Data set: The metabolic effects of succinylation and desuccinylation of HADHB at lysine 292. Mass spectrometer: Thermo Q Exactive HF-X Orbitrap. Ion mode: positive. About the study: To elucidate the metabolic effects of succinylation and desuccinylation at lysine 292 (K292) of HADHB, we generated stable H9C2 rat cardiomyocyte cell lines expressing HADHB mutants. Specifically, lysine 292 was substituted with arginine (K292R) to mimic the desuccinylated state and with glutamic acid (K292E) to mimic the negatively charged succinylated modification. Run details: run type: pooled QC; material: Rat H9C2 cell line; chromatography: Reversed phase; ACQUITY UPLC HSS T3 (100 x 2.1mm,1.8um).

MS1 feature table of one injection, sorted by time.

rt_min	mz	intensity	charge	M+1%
0.24	80.0500	1.0e7	-	-
0.26	85.0765	4.6e6	-	-
0.26	101.0715	2.5e6	-	-
0.28	85.0511	7.7e5	-	-
0.36	85.0765	2.6e6	-	-
0.37	101.0716	1.3e6	-	-
0.38	234.1337	9.2e5	-	-
0.39	81.0704	2.8e6	-	-
0.46	85.0511	7.3e5	-	-
0.51	81.5212	6.0e6	-	-
0.52	80.0500	9.2e6	-	-
0.53	85.0513	8.1e5	-	-
0.57	135.4339	7.2e5	-	-
0.58	251.1605	2.4e6	-	-
0.58	82.0144	2.2e6	-	-
0.58	91.5430	9.8e5	-	-
0.58	196.0173	9.4e5	-	-
0.58	222.0013	8.4e5	-	-
0.60	132.0771	7.5e6	-	-
0.60	95.0445	6.6e6	-	-
0.60	142.0353	6.5e6	-	-
0.60	184.0461	6.1e6	-	-
0.60	94.5464	5.7e6	-	-
0.60	306.1373	4.1e6	3	32
0.60	377.6762	4.1e6	-	-
0.60	343.1442	3.8e6	2	33
0.60	110.5222	3.6e6	-	-
0.60	100.0250	3.3e6	-	-
0.60	158.7847	3.1e6	-	-
0.60	124.0244	2.9e6	-	-
0.60	83.5364	2.9e6	-	-
0.60	145.6075	2.6e6	-	-
0.60	83.0381	2.5e6	-	-
0.60	109.0227	2.4e6	-	-
0.60	225.0715	2.3e6	-	-
0.60	141.0505	2.2e6	-	-
0.60	215.9939	2.0e6	-	-
0.60	199.9993	2.0e6	-	-
0.60	164.0664	1.9e6	-	-
0.60	125.0382	1.7e6	-	-
0.60	202.0559	1.7e6	-	-
0.60	158.1656	1.7e6	-	-
0.60	168.4443	1.6e6	-	-
0.60	156.9780	1.5e6	-	-
0.60	138.1073	1.3e6	-	-
0.60	238.0279	1.3e6	-	-
0.60	99.0141	1.2e6	-	-
0.60	88.5096	1.1e6	-	-
0.60	206.0777	1.0e6	-	-
0.60	103.0505	1.0e6	-	-
0.60	117.5943	9.6e5	-	-
0.61	200.7655	5.4e6	-	-
0.61	458.7038	3.0e6	2	52
0.61	163.0841	2.1e6	-	-
0.61	109.5974	1.3e6	-	-
0.61	90.0092	1.1e6	-	-
0.61	117.0787	1.0e6	-	-
0.62	360.9566	8.4e6	-	-
0.62	278.9535	8.2e6	-	-
0.62	205.4383	6.5e6	-	-
0.62	135.0028	5.4e6	-	-
0.62	442.9605	4.6e6	-	-
0.62	140.0681	4.2e6	-	-
0.62	299.0095	3.5e6	-	-
0.62	196.9506	2.3e6	-	-
0.63	524.9613	5.1e6	-	-
0.63	239.0895	3.2e6	-	-
0.63	240.4486	2.4e6	-	-
0.63	325.1603	1.8e6	-	-
0.63	191.1043	1.7e6	-	-
0.63	228.9840	1.6e6	-	-
0.63	228.1290	1.3e6	-	-
0.63	307.6528	1.0e6	-	-
0.64	654.9680	3.2e6	-	-
0.64	263.1466	2.2e6	-	-
0.64	352.9838	1.8e6	-	-
0.66	858.9936	9.2e6	-	-
0.66	254.9829	9.2e6	-	-
0.66	687.0028	8.1e6	-	-
0.66	156.0766	7.5e6	-	-
0.66	355.0821	6.5e6	-	-
0.66	601.0903	5.5e6	-	-
0.66	75.4443	5.1e6	-	-
0.66	556.5110	4.5e6	-	-
0.66	87.7483	4.2e6	-	-
0.66	108.2485	4.0e6	-	-
0.66	84.5555	3.6e6	-	-
0.66	177.0613	3.6e6	-	-
0.66	93.6668	3.3e6	-	-
0.66	204.9680	3.3e6	-	-
0.66	195.0999	3.2e6	-	-
0.66	156.0422	3.2e6	-	-
0.66	165.0132	3.1e6	-	-
0.66	108.2532	3.0e6	-	-
0.66	128.7543	2.7e6	-	-
0.66	336.9864	2.5e6	-	-
0.66	309.2039	2.2e6	-	-
0.66	149.2492	2.2e6	-	-
0.66	132.9872	2.0e6	-	-
0.66	138.0527	1.8e6	-	-
0.67	130.0863	9.3e6	-	-
0.67	133.0974	6.9e6	-	-
0.67	125.0211	6.7e6	-	-
0.67	169.0952	5.7e6	-	-
0.67	348.9908	5.1e6	-	-
0.67	183.0625	3.4e6	-	-
0.67	155.0789	3.3e6	-	-
0.67	273.0794	3.1e6	-	-
0.67	87.7516	2.9e6	-	-
0.67	437.0849	2.9e6	-	-
0.67	111.0532	2.8e6	-	-
0.67	237.1462	2.6e6	-	-
0.67	197.0779	2.6e6	-	-
0.67	201.0884	1.9e6	-	-
0.67	200.0407	1.8e6	-	-
0.67	90.9772	1.8e6	-	-
0.67	155.0678	1.5e6	-	-
0.67	181.0835	1.5e6	-	-
0.68	239.1610	8.3e6	1	16
0.68	467.1030	5.3e6	1	34
0.68	541.1236	2.9e6	-	-
0.68	215.2230	2.8e6	-	-
0.68	178.0589	1.7e6	-	-
0.69	124.9377	5.4e6	-	-
0.69	490.9607	3.7e6	-	-
0.71	284.9063	7.2e6	-	-
0.71	238.8638	7.1e6	-	-
0.71	202.9033	5.4e6	-	-
0.71	185.9901	2.6e6	-	-
0.71	199.9906	2.4e6	-	-
0.72	454.7204	9.7e6	-	-
0.72	400.7564	9.1e6	-	-
0.72	296.8216	7.3e6	-	-
0.72	420.8265	6.0e6	-	-
0.72	356.7738	6.0e6	-	-
0.72	320.8191	4.9e6	-	-
0.72	414.7339	4.7e6	-	-
0.72	416.7320	3.2e6	-	-
0.72	178.9453	3.2e6	-	-
0.72	207.9723	2.6e6	-	-
0.72	240.8594	2.3e6	-	-
0.72	168.9640	2.0e6	-	-
0.73	452.7423	8.8e6	-	-
0.73	576.6297	7.2e6	-	-
0.73	634.5898	7.0e6	-	-
0.73	228.0368	6.2e6	-	-
0.73	280.0926	6.1e6	-	-
0.73	432.7425	6.0e6	-	-
0.73	518.6735	5.8e6	-	-
0.73	378.7772	5.8e6	-	-
0.73	532.6482	5.7e6	-	-
0.73	264.0140	5.0e6	-	-
0.73	460.7149	4.9e6	-	-
0.73	274.8385	4.9e6	-	-
0.73	686.5682	4.6e6	-	-
0.73	708.5254	4.3e6	-	-
0.73	334.7938	3.6e6	-	-
0.73	922.3930	3.4e6	-	-
0.73	412.7358	3.1e6	-	-
0.73	470.6951	3.0e6	-	-
0.73	710.5250	2.5e6	-	-
0.73	438.7327	2.2e6	-	-
0.74	782.4405	1.0e7	-	-
0.74	398.7824	1.0e7	-	-
0.74	386.7146	1.0e7	-	-
0.74	666.5267	9.9e6	-	-
0.74	450.6658	9.8e6	-	-
0.74	444.6723	9.0e6	-	-
0.74	570.6527	8.6e6	-	-
0.74	392.7064	8.2e6	-	-
0.74	436.6882	7.7e6	-	-
0.74	562.5857	7.7e6	-	-
0.74	780.4480	7.3e6	-	-
0.74	494.6489	7.2e6	-	-
0.74	156.8772	7.1e6	-	-
0.74	552.6068	7.1e6	-	-
0.74	668.5171	6.5e6	-	-
0.74	662.5317	6.2e6	-	-
0.74	544.6163	6.1e6	-	-
0.74	114.8935	6.1e6	-	-
0.74	680.5052	6.0e6	-	-
0.74	798.4090	5.8e6	-	-
0.74	722.4865	5.6e6	-	-
0.74	179.9332	5.3e6	-	-
0.74	588.6147	5.3e6	-	-
0.74	276.7885	5.2e6	-	-
0.74	378.7301	5.1e6	-	-
0.74	706.5262	5.1e6	-	-
0.74	528.6705	5.0e6	-	-
0.74	704.5352	5.0e6	-	-
0.74	590.6080	5.0e6	-	-
0.74	502.6325	4.8e6	-	-
0.74	288.7682	4.7e6	-	-
0.74	510.6211	4.7e6	-	-
0.74	470.7141	4.6e6	-	-
0.74	410.7578	4.5e6	-	-
0.74	568.5777	4.5e6	-	-
0.74	724.4811	4.4e6	-	-
0.74	764.4903	4.2e6	-	-
0.74	602.5703	3.9e6	-	-
